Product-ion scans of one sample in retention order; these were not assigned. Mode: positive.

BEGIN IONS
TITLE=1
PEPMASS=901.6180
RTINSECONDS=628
263.2372 4
265.2534 3
313.2742 4
315.2693 3
339.2903 5
551.5031 15
552.5068 21
575.5031 8
576.5056 5
577.5189 27
578.5226 37
579.5320 4
580.5374 6
589.5192 14
591.5347 13
599.5037 36
600.5070 58
601.5184 91
602.5210 99
603.5342 81
604.5369 100
605.5506 11
606.5532 17
615.5362 5
627.5341 25
628.5381 49
866.7700 10
883.7737 6
884.7783 78
898.9507 7
END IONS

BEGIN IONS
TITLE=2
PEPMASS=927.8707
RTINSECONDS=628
289.2533 3
297.2583 4
313.2744 5
315.2695 9
316.2727 5
339.2906 7
340.2942 4
575.5018 4
576.5063 5
577.5186 48
578.5219 68
579.5289 3
580.5355 7
581.5407 7
582.5447 5
599.5037 11
600.5074 19
601.5196 15
602.5231 26
603.5345 35
604.5379 61
605.5492 4
606.5540 6
625.5186 14
626.5230 27
627.5347 47
628.5376 88
629.5517 24
630.5542 45
632.5692 6
653.5499 31
654.5530 61
892.7838 15
909.7871 4
910.7929 100
924.8852 8
END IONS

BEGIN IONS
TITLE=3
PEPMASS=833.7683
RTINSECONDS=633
549.7610 4
551.5004 87
573.4817 6
577.5162 27
617.5334 5
653.5483 25
829.7244 100
833.7570 47
END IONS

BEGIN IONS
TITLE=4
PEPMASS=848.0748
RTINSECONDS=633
239.2391 3
549.4863 4
551.5019 79
573.4883 6
577.5170 41
579.5328 8
617.5485 5
653.5464 23
829.7209 100
829.8021 5
833.6182 9
833.7581 62
END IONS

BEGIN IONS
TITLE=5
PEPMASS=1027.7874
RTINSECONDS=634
195.0351 12
603.5342 7
629.5482 8
631.5664 13
651.5325 12
677.5472 3
679.5662 15
681.5826 7
957.7896 40
961.8257 18
978.8473 100
1027.7892 5
END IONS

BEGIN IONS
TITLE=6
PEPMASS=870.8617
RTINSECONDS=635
264.2680 5
369.3519 11
575.5046 12
577.5145 28
579.5354 16
603.5319 63
841.7607 6
859.7740 100
870.8591 22
END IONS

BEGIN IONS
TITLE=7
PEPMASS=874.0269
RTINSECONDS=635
264.2708 8
369.3535 6
575.5027 10
576.5046 6
577.5198 15
579.5357 10
599.5038 6
600.5029 8
603.5329 29
614.6198 6
856.7466 4
859.7723 63
870.7587 100
870.8574 29
END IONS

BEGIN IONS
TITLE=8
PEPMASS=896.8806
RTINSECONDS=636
599.4999 4
625.5156 3
881.7557 100
896.8786 16
END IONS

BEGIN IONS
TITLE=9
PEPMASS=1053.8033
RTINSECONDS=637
195.0354 34
618.5510 4
917.8265 100
1053.7983 20
END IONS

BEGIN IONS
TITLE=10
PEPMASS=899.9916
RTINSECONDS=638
563.4993 4
575.4998 17
577.5178 21
589.5179 17
591.5323 100
593.5479 19
602.5161 4
603.5322 52
605.5481 11
617.5487 34
619.5618 5
890.8176 5
END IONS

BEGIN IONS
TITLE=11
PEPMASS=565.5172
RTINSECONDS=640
195.0350 13
239.2379 1
268.9475 1
310.9962 3
329.0063 5
371.0526 42
565.5174 100
END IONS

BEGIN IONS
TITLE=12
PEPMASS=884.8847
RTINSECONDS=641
537.5232 25
563.5384 10
599.4987 4
601.5177 19
611.5381 14
625.5169 6
867.7786 14
869.7573 100
END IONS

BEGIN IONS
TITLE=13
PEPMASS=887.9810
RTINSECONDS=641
537.5229 20
563.5403 7
601.5173 20
611.5377 11
625.5192 6
867.7822 7
869.7533 24
884.7809 100
END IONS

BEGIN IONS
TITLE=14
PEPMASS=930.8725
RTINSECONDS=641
315.2683 5
537.5234 5
578.5226 7
579.5287 16
580.5358 30
581.5394 26
600.5062 9
601.5142 30
602.5203 25
603.5261 34
604.5364 22
605.5424 34
606.5511 42
607.5546 40
627.5320 16
628.5367 54
629.5416 82
630.5532 51
631.5574 76
632.5693 34
633.5723 47
635.5847 4
655.5658 6
656.5692 26
657.5706 35
869.7626 9
884.7803 39
887.7761 36
895.7999 13
913.8113 100
927.8875 11
END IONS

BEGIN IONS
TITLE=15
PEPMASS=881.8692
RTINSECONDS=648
551.4996 5
552.5035 9
575.5007 10
576.5030 22
577.5159 18
578.5195 66
579.5247 96
580.5310 100
581.5383 68
582.5426 46
601.5196 7
602.5208 17
604.5403 4
605.5478 84
606.5535 41
607.5549 90
608.5598 83
858.7610 5
864.8013 4
875.7900 84
879.0349 5
END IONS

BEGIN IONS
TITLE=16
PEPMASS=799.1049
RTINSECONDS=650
217.0165 65
393.0353 3
411.0450 100
587.0631 5
605.0704 34
799.0983 10
END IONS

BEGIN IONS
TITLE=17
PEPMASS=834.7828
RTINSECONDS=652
184.0744 8
240.2668 7
265.2524 3
537.4797 4
549.4897 17
551.5013 27
575.5059 7
577.5166 100
834.7821 45
END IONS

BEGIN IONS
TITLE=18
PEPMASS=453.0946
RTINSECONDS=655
217.0177 46
259.0641 100
453.0888 17
END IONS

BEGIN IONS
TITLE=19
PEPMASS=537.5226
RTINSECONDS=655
57.0732 2
71.0885 3
217.0173 12
259.0641 38
453.0974 9
453.2781 2
537.5211 100
END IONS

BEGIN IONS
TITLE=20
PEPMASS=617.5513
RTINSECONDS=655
537.5251 15
563.5395 100
617.5494 20
END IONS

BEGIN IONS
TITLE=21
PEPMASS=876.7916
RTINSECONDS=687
575.5015 9
576.5058 3
577.5175 40
578.5212 2
579.5303 9
602.5214 2
603.5328 31
605.5472 2
859.7733 2
876.7999 100
END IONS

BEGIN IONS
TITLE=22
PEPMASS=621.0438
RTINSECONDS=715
146.8722 3
232.9849 3
250.9941 3
269.0042 6
324.9056 4
342.9164 9
360.9293 7
384.9670 4
427.0106 33
445.0214 62
459.0410 2
487.0693 3
526.9008 2
543.9231 2
544.9077 4
560.8658 2
560.9415 6
561.9182 3
562.9155 6
580.9313 3
603.0290 50
621.0388 100
END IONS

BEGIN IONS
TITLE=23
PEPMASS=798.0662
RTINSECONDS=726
428.0134 4
445.0207 7
446.0259 5
523.4744 4
524.4727 7
552.5075 4
603.0281 44
604.0318 100
798.0617 80
END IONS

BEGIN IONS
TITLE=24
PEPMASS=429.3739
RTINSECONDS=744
149.0947 2
163.1110 4
165.0902 21
175.1109 1
177.0907 2
191.1051 3
193.0201 1
193.0568 2
195.0355 19
205.1205 3
219.1375 2
235.0674 3
268.9485 2
310.9971 2
329.0068 6
353.0429 1
371.0533 40
401.3415 2
411.3609 2
429.3721 100
END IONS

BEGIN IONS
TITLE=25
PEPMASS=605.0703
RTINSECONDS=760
217.0172 100
411.0457 84
429.0446 3
587.0508 6
605.0676 13
END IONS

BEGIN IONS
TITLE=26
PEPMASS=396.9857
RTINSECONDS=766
203.0529 3
217.0157 4
238.9983 16
269.0038 3
277.0255 5
290.9156 4
295.0358 17
313.0484 3
313.9942 4
314.9848 87
332.9954 27
336.9749 5
337.0808 6
338.9600 9
354.9758 5
396.9885 100
END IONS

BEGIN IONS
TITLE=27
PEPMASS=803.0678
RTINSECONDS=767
217.0172 4
314.9849 5
377.0606 6
393.0352 100
396.9869 8
609.0465 35
803.0690 52
END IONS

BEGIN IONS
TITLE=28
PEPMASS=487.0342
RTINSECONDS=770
146.8726 7
148.8884 4
232.9822 8
250.9922 11
269.0027 17
324.9059 6
342.9164 15
360.9269 11
427.0096 48
445.0205 100
487.0302 30
END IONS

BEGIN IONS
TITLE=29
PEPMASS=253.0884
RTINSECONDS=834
59.0635 35
116.9680 31
195.0358 100
253.0887 8
END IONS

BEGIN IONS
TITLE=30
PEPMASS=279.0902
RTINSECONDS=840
98.9757 12
136.9302 6
149.0225 95
158.9957 22
159.0321 9
173.0508 5
177.0066 12
177.0427 5
196.9169 7
201.0455 33
205.0860 7
219.0179 5
219.0560 22
237.0277 4
279.0930 100
END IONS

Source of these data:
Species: Rattus norvegicus
Preparation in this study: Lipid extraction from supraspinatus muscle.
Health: rotator cuff tear
Setting: right shoulder
Material: supraspinatus muscle
Time: 60 days after surgery
Study: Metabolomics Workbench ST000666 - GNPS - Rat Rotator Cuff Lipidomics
